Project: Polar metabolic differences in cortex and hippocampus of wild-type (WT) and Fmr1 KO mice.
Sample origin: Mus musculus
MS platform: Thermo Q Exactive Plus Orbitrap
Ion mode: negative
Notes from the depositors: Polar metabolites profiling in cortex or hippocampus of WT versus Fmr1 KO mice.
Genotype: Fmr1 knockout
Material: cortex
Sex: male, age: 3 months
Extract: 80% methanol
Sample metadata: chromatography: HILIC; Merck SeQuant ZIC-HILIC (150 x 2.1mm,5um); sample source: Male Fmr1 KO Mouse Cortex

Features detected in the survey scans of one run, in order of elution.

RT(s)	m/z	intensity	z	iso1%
2	239.105	5.2e4	-	-
2	225.089	6.5e4	-	-
2	228.089	5.2e4	-	-
4	274.881	3.4e4	-	-
11	128.034	2.2e5	-	-
14	143.107	2.2e5	-	-
14	150.066	9.7e4	-	-
15	189.077	7.0e4	-	-
17	171.067	1.7e5	-	-
17	131.035	1.5e5	-	-
17	146.071	7.3e4	-	-
17	172.062	5.1e4	-	-
17	119.060	4.3e4	-	-
17	210.078	4.1e4	-	-
17	202.073	4.1e4	-	-
17	183.067	4.0e4	-	-
17	156.056	3.3e4	-	-
17	142.040	3.2e4	-	-
17	162.078	3.1e4	-	-
21	88.039	1.5e5	-	-
24	129.091	1.6e5	1	8
25	91.029	2.9e5	-	-
25	120.056	2.5e5	-	-
25	121.028	2.4e5	-	-
25	148.051	2.3e5	-	-
25	131.035	2.3e5	-	-
25	134.035	2.2e5	-	-
25	163.062	1.9e5	-	-
25	136.051	1.8e5	-	-
25	122.035	1.5e5	-	-
25	175.062	1.4e5	-	-
25	186.078	1.4e5	-	-
25	107.024	1.3e5	-	-
25	124.050	1.2e5	-	-
25	177.077	1.0e5	-	-
25	172.062	9.3e4	-	-
25	198.078	8.9e4	-	-
25	161.046	8.2e4	-	-
25	138.066	7.9e4	-	-
25	213.089	7.6e4	-	-
25	160.051	7.4e4	-	-
25	200.093	6.4e4	-	-
25	202.073	6.4e4	-	-
25	161.082	6.1e4	-	-
25	134.071	6.1e4	-	-
25	135.067	6.1e4	-	-
25	190.073	5.9e4	-	-
25	216.089	5.9e4	-	-
25	158.046	5.7e4	-	-
25	116.024	5.7e4	-	-
25	162.078	5.6e4	-	-
25	228.089	5.1e4	-	-
25	225.089	5.1e4	-	-
25	166.061	5.1e4	-	-
25	184.062	5.0e4	-	-
25	201.077	4.9e4	-	-
25	212.093	4.8e4	-	-
25	164.046	4.8e4	-	-
25	214.073	4.5e4	-	-
25	188.057	4.4e4	-	-
25	135.030	4.0e4	-	-
25	174.066	3.6e4	-	-
25	224.094	3.6e4	-	-
25	110.043	3.5e4	-	-
25	142.040	3.3e4	-	-
25	140.045	3.3e4	-	-
25	89.013	3.3e4	-	-
25	243.100	3.3e4	-	-
25	255.100	3.3e4	-	-
25	191.057	3.1e4	-	-
25	211.073	3.1e4	-	-
27	143.107	2.2e5	-	-
27	210.078	5.9e4	-	-
27	133.040	5.3e4	-	-
27	188.093	3.4e4	-	-
27	164.082	3.1e4	-	-
34	132.056	2.7e5	-	-
34	232.924	5.5e4	-	-
37	200.093	4.9e4	-	-
37	174.078	3.4e4	-	-
42	143.107	2.3e5	-	-
43	160.051	5.7e4	-	-
43	210.078	5.2e4	-	-
44	91.029	2.6e5	-	-
44	90.008	2.3e5	-	-
44	120.056	2.2e5	-	-
44	130.040	1.9e5	-	-
44	148.051	1.7e5	-	-
44	150.066	1.5e5	-	-
44	147.067	1.3e5	-	-
44	122.035	1.2e5	-	-
44	124.050	1.0e5	-	-
44	189.077	9.5e4	-	-
44	138.066	6.7e4	-	-
44	213.089	5.8e4	-	-
44	116.024	4.8e4	-	-
44	201.077	4.8e4	-	-
44	156.056	4.4e4	-	-
44	184.062	4.4e4	-	-
44	164.082	4.1e4	-	-
44	196.062	3.6e4	-	-
44	214.073	3.5e4	-	-
44	135.030	3.5e4	-	-
44	89.013	3.4e4	-	-
44	162.078	3.3e4	-	-
44	160.062	3.2e4	-	-
44	191.057	3.1e4	-	-
46	131.035	2.0e5	-	-
46	172.062	6.9e4	-	-
46	183.067	5.0e4	-	-
46	119.060	4.9e4	-	-
46	202.073	4.5e4	-	-
46	190.073	4.2e4	-	-
47	88.039	1.9e5	-	-
53	173.117	3.3e4	-	-
53	155.107	3.2e4	-	-
55	154.946	1.2e5	-	-
56	150.066	1.8e5	-	-
56	186.078	1.7e5	-	-
56	110.035	1.1e5	-	-
56	202.073	7.8e4	-	-
56	213.089	6.9e4	-	-
56	184.062	6.4e4	-	-
56	156.056	6.0e4	-	-
56	119.024	5.6e4	-	-
56	89.013	5.2e4	-	-
56	203.093	5.1e4	-	-
56	225.089	5.0e4	-	-
56	158.071	4.8e4	-	-
56	174.066	4.5e4	-	-
56	188.057	4.1e4	-	-
56	200.057	3.9e4	-	-
56	243.100	3.9e4	-	-
56	176.082	3.4e4	-	-
56	197.082	3.1e4	-	-
56	251.105	3.1e4	-	-
58	78.966	3.2e4	-	-
59	210.078	7.0e4	-	-
59	119.060	6.6e4	-	-
59	191.057	4.1e4	-	-
59	169.051	3.4e4	-	-
61	120.056	3.1e5	1	6
61	134.035	2.6e5	-	-
61	105.045	2.6e5	-	-
61	92.024	2.4e5	-	-
61	82.028	2.3e5	-	-
61	136.051	2.2e5	-	-
61	115.075	2.0e5	-	-
61	118.040	2.0e5	-	-
61	123.055	1.8e5	-	-
61	122.035	1.8e5	-	-
61	82.040	1.7e5	-	-
61	124.050	1.6e5	-	-
61	175.062	1.3e5	-	-
61	172.062	1.0e5	-	-
61	177.077	1.0e5	-	-
61	95.024	9.0e4	-	-
61	149.046	8.4e4	-	-
61	173.046	7.8e4	-	-
61	125.034	7.7e4	-	-
61	187.062	7.6e4	-	-
61	160.051	7.6e4	-	-
61	161.082	7.5e4	-	-
61	96.055	7.3e4	-	-
61	108.055	7.1e4	-	-
61	134.071	7.0e4	-	-
61	183.067	6.6e4	-	-
61	135.067	6.4e4	-	-
61	111.055	6.2e4	-	-
61	133.040	6.1e4	-	-
61	165.077	6.0e4	-	-
61	190.073	5.9e4	-	-
61	116.024	5.8e4	-	-
61	166.061	5.2e4	-	-
61	150.030	5.2e4	-	-
61	97.039	5.2e4	-	-
61	174.078	5.1e4	-	-
61	108.038	5.1e4	-	-
61	123.019	5.0e4	-	-
61	228.089	4.9e4	-	-
61	135.030	4.7e4	-	-
61	212.094	4.7e4	-	-
61	191.093	4.5e4	-	-
61	120.019	4.4e4	-	-
61	152.046	4.3e4	-	-
61	196.062	3.9e4	-	-
61	113.034	3.9e4	-	-
61	204.089	3.7e4	-	-
61	142.040	3.7e4	-	-
61	138.030	3.6e4	-	-
61	255.100	3.4e4	-	-
61	135.019	3.3e4	-	-
61	127.050	3.3e4	-	-
61	139.050	3.2e4	-	-
61	98.035	3.2e4	-	-
61	140.045	3.2e4	-	-
61	159.030	3.1e4	-	-
61	115.050	3.1e4	-	-
61	176.046	3.1e4	-	-
62	143.107	2.5e5	-	-
